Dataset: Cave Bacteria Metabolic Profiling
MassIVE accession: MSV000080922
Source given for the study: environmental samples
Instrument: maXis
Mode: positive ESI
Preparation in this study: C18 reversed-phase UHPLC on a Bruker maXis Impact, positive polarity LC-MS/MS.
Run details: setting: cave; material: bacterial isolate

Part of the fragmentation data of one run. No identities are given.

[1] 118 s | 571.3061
**over 20%** 215.139 230.113
**5 to 20%** 187.106 197.127 213.087 216.142 217.133 226.119 231.116 243.133 245.127 329.180 331.160 428.212

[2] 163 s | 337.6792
**over 20%** 130.050 136.076 143.118 147.077 227.103 233.129 244.129
**5 to 20%** 84.045 119.049 148.078 171.114 234.132 245.131 261.123

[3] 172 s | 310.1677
**over 20%** 104.053 120.081 129.102 130.087 147.113 217.134 226.154 244.166
**5 to 20%** 84.081 209.130 218.137 245.128 245.170 300.170

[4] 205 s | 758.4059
**over 20%** 212.103 217.132 229.155 245.114 326.206 440.249 489.233
**5 to 20%** 199.145 211.144 230.158 246.116 439.290 441.250 560.272

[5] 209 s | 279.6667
**over 20%** 120.081 171.149 182.117
**5 to 20%** 98.060 103.054 121.084 126.055 169.134 180.101 199.144 263.138
**up to 5%** 167.117 172.150 197.127

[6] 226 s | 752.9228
**over 20%** 215.139 226.120 229.155 244.130 340.162 453.247 653.361
**5 to 20%** 211.143 216.142 230.114 316.187 326.206 635.350 638.351

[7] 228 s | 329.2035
**over 20%** 120.081 171.150 199.145 263.140
**5 to 20%** 169.134 172.153 181.134 197.129 200.147 264.142 280.203 298.213
**up to 5%** 126.055 166.087

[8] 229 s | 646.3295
**over 20%** 217.134 229.156 270.110
**5 to 20%** 183.150 211.145 224.104 230.159 245.128 252.099 263.140 360.193 371.173 389.183 417.177

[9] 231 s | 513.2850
**over 20%** 120.081 171.149 217.133 245.115 342.181 455.263
**5 to 20%** 167.118 195.112 246.118 343.184 358.212 427.268 456.267 472.290

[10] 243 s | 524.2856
**over 20%** 130.065 155.060 169.076 181.097 215.139 225.138 266.128 282.159 310.154 311.157 395.227 411.202
**5 to 20%** 226.143 283.162

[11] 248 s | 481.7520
**over 20%** 120.081 217.133 227.103
**5 to 20%** 110.071 116.070 199.107 200.111 218.138 223.109 229.155 244.126 245.128 268.164 326.172

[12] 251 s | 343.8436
**over 20%** 84.082 110.071 129.101 167.058 270.105 272.115 341.180
**5 to 20%** 93.045 140.049 147.112 185.070 186.072 195.092 244.164

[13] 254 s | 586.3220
**over 20%** 183.149 211.144 263.139 312.191 360.191
**5 to 20%** 195.112 197.165 209.164 217.132 229.154 264.143 313.194 361.193 384.212

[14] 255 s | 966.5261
**over 20%** 360.191 361.194
**5 to 20%** 263.139 409.207 508.275 509.277 607.341
**up to 5%** 480.279

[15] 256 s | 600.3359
**over 20%** 184.074 229.154 263.139 360.191 361.193
**5 to 20%** 116.070 183.148 211.144 227.118 247.119 255.112 264.141 283.106 328.166

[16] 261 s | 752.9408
**over 20%** 263.139 360.191 361.194
**5 to 20%** 126.055 183.148 197.128 211.144 229.154 244.129 264.142 308.196 326.208 638.348 751.432

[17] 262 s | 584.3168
**over 20%** 183.149 211.143 231.124 259.118
**5 to 20%** 116.070 212.148 229.153 232.126 260.121 263.139 326.207 360.190
**up to 5%** 164.046 356.171

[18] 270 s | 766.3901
**over 20%** 183.149 211.144 229.153 259.123 356.175 357.179 360.191 384.169 538.243 669.336 670.342 766.389
**5 to 20%** 260.128 385.174

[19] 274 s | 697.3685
**over 20%** 263.138 360.191 361.194
**5 to 20%** 211.123 229.153 264.141 310.188 338.185

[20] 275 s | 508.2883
**over 20%** 252.149 365.232 508.290
**5 to 20%** 229.154 253.152 281.149 366.235 393.228 411.238
**up to 5%** 326.206

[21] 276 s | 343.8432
**over 20%** 110.072 120.082 129.103 130.087 195.111
**5 to 20%** 84.082 111.073 167.121 168.114 185.068 194.109 213.086 245.126 341.182

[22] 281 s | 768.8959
**over 20%** 395.210 396.213
**5 to 20%** 129.100 159.092 211.143 229.153 282.127 284.176 360.189 397.206 423.206 424.204 552.247 553.247

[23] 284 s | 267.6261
**over 20%** 110.071 140.049 167.060 185.070
**5 to 20%** 93.044 111.071 168.063 186.073 195.056 209.108 212.080 213.066 227.113 262.134

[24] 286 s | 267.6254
**over 20%** 110.070 140.049 167.060 185.070
**5 to 20%** 86.095 93.044 95.062 168.063 169.067 178.133 181.108 186.069 195.056 209.113

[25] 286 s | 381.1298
**over 20%** 381.130
**5 to 20%** 86.096 110.073 120.082 140.080 158.061 160.086 167.060 182.093 185.072 207.126 280.149 337.165 359.172

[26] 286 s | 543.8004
**over 20%** 116.070 117.074 120.054 213.084 229.153 230.156 233.139 252.075 261.133 268.107 278.092 296.101 337.168 505.255

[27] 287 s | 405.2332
**over 20%** 214.120 223.144 229.133 243.149
**5 to 20%** 130.064 147.076 158.060 195.150 211.181 215.122 239.175 244.130 324.207 342.216

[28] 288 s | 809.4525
**over 20%** 244.128 324.206 548.320 791.443 792.443
**5 to 20%** 147.076 229.153 245.130 293.184 352.201 440.249 520.327 549.327 662.388

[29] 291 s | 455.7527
**over 20%** 110.070 144.081 267.147
**5 to 20%** 155.092 161.107 195.117 235.117 245.165 266.167 266.204 278.137 306.126 353.157 354.168

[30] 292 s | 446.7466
**over 20%** 110.071 159.054 179.093 199.091 207.085 240.099 241.082 244.133 257.124 266.129 266.210 289.096 436.195
**5 to 20%** 307.151

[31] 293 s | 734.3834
**over 20%** 116.071 129.101 229.154 263.136 326.189 327.189 483.223
**5 to 20%** 86.099 159.085 198.123 215.136 244.133 244.166 360.191

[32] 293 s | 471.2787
**over 20%** 223.180 269.185 270.190 312.190 326.206
**5 to 20%** 110.070 110.095 155.114 199.107 213.124 224.183 313.194 358.194 471.275

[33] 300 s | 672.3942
**over 20%** 263.138 360.190
**5 to 20%** 186.151 195.112 214.144 229.154 264.139 313.213 361.194
**up to 5%** 459.260

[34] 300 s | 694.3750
**over 20%** 547.309 694.376
**5 to 20%** 183.146 229.155 231.120 244.126 259.116 326.202 360.192
**up to 5%** 263.138 308.149 327.211 466.273 548.307

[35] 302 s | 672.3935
**over 20%** 263.139 360.191 361.194
**5 to 20%** 183.150 195.116 214.143 215.140 229.156 230.157 237.220 255.114 263.172 283.105 360.236

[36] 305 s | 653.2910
**over 20%** 213.064 217.119 229.153 281.126 296.100 298.155 324.096 325.099 326.205
**5 to 20%** 116.071 129.100 218.122 225.068 245.129

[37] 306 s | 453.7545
**over 20%** 110.071 179.092 212.079 280.144 280.226 307.148
**5 to 20%** 150.065 207.087 221.102 260.116 281.146 296.114 308.137 335.142

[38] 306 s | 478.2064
**over 20%** 105.034 212.127 231.121 268.072 335.150 336.152 478.207
**5 to 20%** 116.070 186.100 232.130 239.091 259.118 267.085 475.320

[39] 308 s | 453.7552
**over 20%** 101.070 110.071 179.092 185.070 193.106 207.086 240.098 257.123 266.122 280.226 307.147 314.129 335.144 353.157

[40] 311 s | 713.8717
**over 20%** 285.162 313.156 442.200
**5 to 20%** 86.097 159.093 172.079 229.153 263.139 267.149 286.164 314.165 315.155 360.189 443.204

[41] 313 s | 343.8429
**over 20%** 84.083 110.072 130.084 147.112 156.079 240.130 240.233 268.071 314.129 341.179
**5 to 20%** 134.095 221.135 244.169 278.094

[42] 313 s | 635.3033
**over 20%** 110.074 116.072 120.082 129.103 136.074 147.115 229.152 230.112 232.133 233.127 261.126 296.094 357.178
**5 to 20%** 244.127

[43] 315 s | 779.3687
**over 20%** 280.144 308.139 309.141 472.237
**5 to 20%** 226.118 281.146 355.158
**up to 5%** 473.245

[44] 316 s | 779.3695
**over 20%** 280.144 308.139 309.142
**5 to 20%** 226.119 281.146 355.162 472.239
**up to 5%** 310.144

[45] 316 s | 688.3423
**over 20%** 183.149 211.143 326.207 335.149 336.152 363.143
**5 to 20%** 116.070 184.150 229.155 250.063 268.069 364.144 460.195 461.198

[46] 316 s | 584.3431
**over 20%** 112.111 211.121 211.183 215.137 223.145 229.133 229.155 296.099 297.120 324.204 325.211 342.215 558.019 566.323

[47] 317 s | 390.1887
**over 20%** 213.065 280.142 281.150 308.136
**5 to 20%** 46.048 110.068 118.084 120.080 126.942 149.021 183.111 185.070 195.059 280.186

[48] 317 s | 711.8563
**over 20%** 281.131 309.126
**5 to 20%** 130.064 159.092 196.042 214.053 225.068 282.134 310.128 438.168
**up to 5%** 213.068 439.170

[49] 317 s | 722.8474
**over 20%** 281.131 309.126 722.847
**5 to 20%** 102.053 159.091 196.045 213.067 214.051 225.068 282.131 310.129 438.168 714.334 714.836

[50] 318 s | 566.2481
**over 20%** 271.225 272.228
**5 to 20%** 86.100 110.072 116.069 155.016 173.020 215.135 234.970 273.237 309.010 327.028 348.193 487.182

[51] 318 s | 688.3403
**over 20%** 116.071 183.150 211.142 229.155 326.208 335.149 336.153 364.146 460.196
**5 to 20%** 212.149 264.138 268.075 360.184 363.145

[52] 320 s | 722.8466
**over 20%** 159.089 214.052 281.130 282.133 309.125 310.127 360.192 722.847
**5 to 20%** 101.071 170.059 229.155 263.141 299.116 439.172

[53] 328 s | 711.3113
**over 20%** 229.154 230.158 308.102 336.096
**5 to 20%** 129.100 167.151 183.151 265.230 281.151 309.109 310.107 310.189 360.188 542.724

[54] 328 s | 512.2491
**over 20%** 280.143 281.147 308.138
**5 to 20%** 185.070 212.080 213.064 282.146 309.140
**up to 5%** 262.133

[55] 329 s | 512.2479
**over 20%** 280.143 308.138
**5 to 20%** 167.060 212.081 213.067 281.147 309.142 314.130
**up to 5%** 185.071 195.056

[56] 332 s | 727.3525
**over 20%** 183.149 211.143 326.205 374.159 375.161 402.154
**5 to 20%** 116.071 184.154 212.145 229.153 307.082 327.206 403.161 499.205

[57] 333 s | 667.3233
**over 20%** 264.112 292.107 293.108
**5 to 20%** 265.115
**up to 5%** 622.027

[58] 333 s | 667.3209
**over 20%** 264.113 292.108 293.110
**5 to 20%** 185.072 265.115 360.192
**up to 5%** 213.064

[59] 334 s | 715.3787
**over 20%** 209.130 263.138 310.193 311.189 338.186 360.192 697.374 698.368 711.321 712.341
**5 to 20%** 169.075 197.127 461.260 568.305

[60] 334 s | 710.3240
**over 20%** 710.323
**5 to 20%** 211.144 348.187 437.195 500.192 613.269
**up to 5%** 102.056 183.146 282.140 357.131 361.202 374.161 614.286 615.344

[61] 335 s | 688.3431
**over 20%** 183.149 211.143 268.071 326.206 335.149 336.152 363.144
**5 to 20%** 116.070 184.152 212.147 229.155 250.061 364.147 460.196

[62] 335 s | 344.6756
**over 20%** 105.034 116.071 250.059 268.070 335.149 336.152
**5 to 20%** 107.052 110.071 222.067 223.072 244.161 251.069 267.091 269.075

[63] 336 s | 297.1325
**over 20%** 105.070 133.065 134.067
**5 to 20%** 84.085 95.090 108.069 123.076 133.097 140.089 142.065 145.099 256.262 257.237 275.156

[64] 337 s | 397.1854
**over 20%** 167.060 185.069 280.143
**5 to 20%** 115.957 133.970 163.111 186.076 195.056 212.080 213.065 262.133 267.126 281.147 308.143

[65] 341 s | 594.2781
**over 20%** 299.257 300.260
**5 to 20%** 243.233
**up to 5%** 95.085 97.100

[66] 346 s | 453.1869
**over 20%** 129.102 453.186
**5 to 20%** 91.055 100.057 110.066 116.081 130.058 146.064 318.021 319.109 334.216 368.965 409.170 410.175

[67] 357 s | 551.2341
**over 20%** 234.973 299.256
**5 to 20%** 95.066 109.100 111.075 129.101 140.064 155.008 211.143 291.000 298.101 300.259 342.144 437.194

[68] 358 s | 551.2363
**over 20%** 234.976 299.257 300.258
**5 to 20%** 98.986 109.098 153.106 155.008 229.155 243.233 291.001 298.106 326.207 327.013 533.140

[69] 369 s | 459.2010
**over 20%** 213.065 248.115 266.129 267.130
**5 to 20%** 111.073 167.057 185.070 196.053 261.183 263.133 263.159 294.127 381.292 442.245

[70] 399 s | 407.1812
**over 20%** 407.179
**5 to 20%** 102.053 110.075 121.098 155.015 155.088 166.061 193.959 196.938 235.152 252.010 253.166 293.215 304.142

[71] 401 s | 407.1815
**over 20%** 407.182
**5 to 20%** 98.062 110.076 130.053 143.991 149.136 153.052 154.087 166.958 167.092 213.128 222.118 302.197 344.195

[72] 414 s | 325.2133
**over 20%** 325.210
**5 to 20%** 132.092 136.121 146.076 151.062 151.089 165.030 167.066 170.107 185.035 189.040 202.873 217.195 307.172

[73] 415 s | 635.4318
**over 20%** 635.431
**up to 5%** 82.946 133.079 157.107 167.123 183.179 184.172 315.179 326.711 345.191 365.137 405.048 421.208 543.183

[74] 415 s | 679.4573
**over 20%** 679.459
**5 to 20%** 138.059
**up to 5%** 129.101 144.072 177.025 194.991 217.133 231.073 277.227 301.137 317.207 373.016 405.240 569.806

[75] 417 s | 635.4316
**over 20%** 635.432
**5 to 20%** 134.092 365.134 495.443
**up to 5%** 133.083 157.132 172.913 212.133 229.134 325.213 331.225 336.119 366.150 430.230

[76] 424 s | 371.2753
**over 20%** 328.224 371.275
**5 to 20%** 101.107 105.067 121.039 130.067 131.085 186.093 200.116 205.091 272.134 312.332 327.224 369.329

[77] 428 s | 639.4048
**over 20%** 639.407
**up to 5%** 94.073 214.118 263.139 301.143 313.211 335.124 337.235 354.078 361.229 364.192 365.130 375.199 495.434

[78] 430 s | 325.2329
**over 20%** 81.074 91.059 117.954 120.092 130.049 147.113 150.096 153.128 157.069 160.123 193.094 200.145 279.991 285.271

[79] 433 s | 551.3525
**over 20%** 551.354
**5 to 20%** 95.051 100.079 142.063 155.120 156.072 173.028 231.055 250.176 294.970 315.191 323.257 327.226 549.748

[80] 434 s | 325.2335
**over 20%** 89.057 90.054 108.087 109.117 133.109 149.104 177.128 179.075 186.012 202.167 210.980 247.236 278.065 303.851

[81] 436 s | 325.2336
**over 20%** 97.099 98.986 129.098 133.099 149.031 149.136 161.136 163.143 171.080 182.102 213.067 266.244 277.257 285.281

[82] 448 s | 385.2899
**over 20%** 327.228 385.292
**5 to 20%** 86.102 133.067 149.133 159.995 169.128 174.086 177.049 233.129 242.109 274.233 328.235 337.206

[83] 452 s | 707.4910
**over 20%** 707.489
**5 to 20%** 123.121 409.255 563.499 564.506
**up to 5%** 86.107 102.059 134.087 210.028 229.149 301.029 410.259 411.269 443.155

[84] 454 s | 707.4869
**over 20%** 707.488
**5 to 20%** 135.114 177.107 181.159 240.239 247.207 327.227 563.504
**up to 5%** 293.219 325.333 326.197 343.227 350.281 670.202

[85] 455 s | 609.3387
**over 20%** 609.337
**5 to 20%** 327.230 328.235
**up to 5%** 162.053 291.227 292.096 295.190 305.250 313.206 329.228 339.248 390.205 436.695 607.333

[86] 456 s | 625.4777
**over 20%** 622.028 623.030
**5 to 20%** 327.227 477.987 540.005 541.009 558.013

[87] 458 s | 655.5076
**over 20%** 339.249
**5 to 20%** 327.228 337.268 340.252
**up to 5%** 338.272

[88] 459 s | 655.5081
**over 20%** 327.229 339.248 340.253
**5 to 20%** 223.055 263.136 327.193 328.237 337.213 337.267 337.926 339.188 341.202 342.762 360.185

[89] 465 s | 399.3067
**over 20%** 399.307
**5 to 20%** 81.075 343.218
**up to 5%** 85.099 93.069 95.086 119.968 129.058 139.079 159.972 162.084 223.070 235.951 397.223

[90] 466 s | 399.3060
**over 20%** 399.308
**5 to 20%** 109.102 125.101 126.969 132.042 136.063 179.075 190.979 211.087 271.161 271.937 300.672 311.293 332.296

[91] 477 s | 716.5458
**over 20%** 133.085 177.113 351.252 365.274 375.244 503.305 575.502 576.507 577.516 578.513
**5 to 20%** 162.908 239.240 265.249 308.288
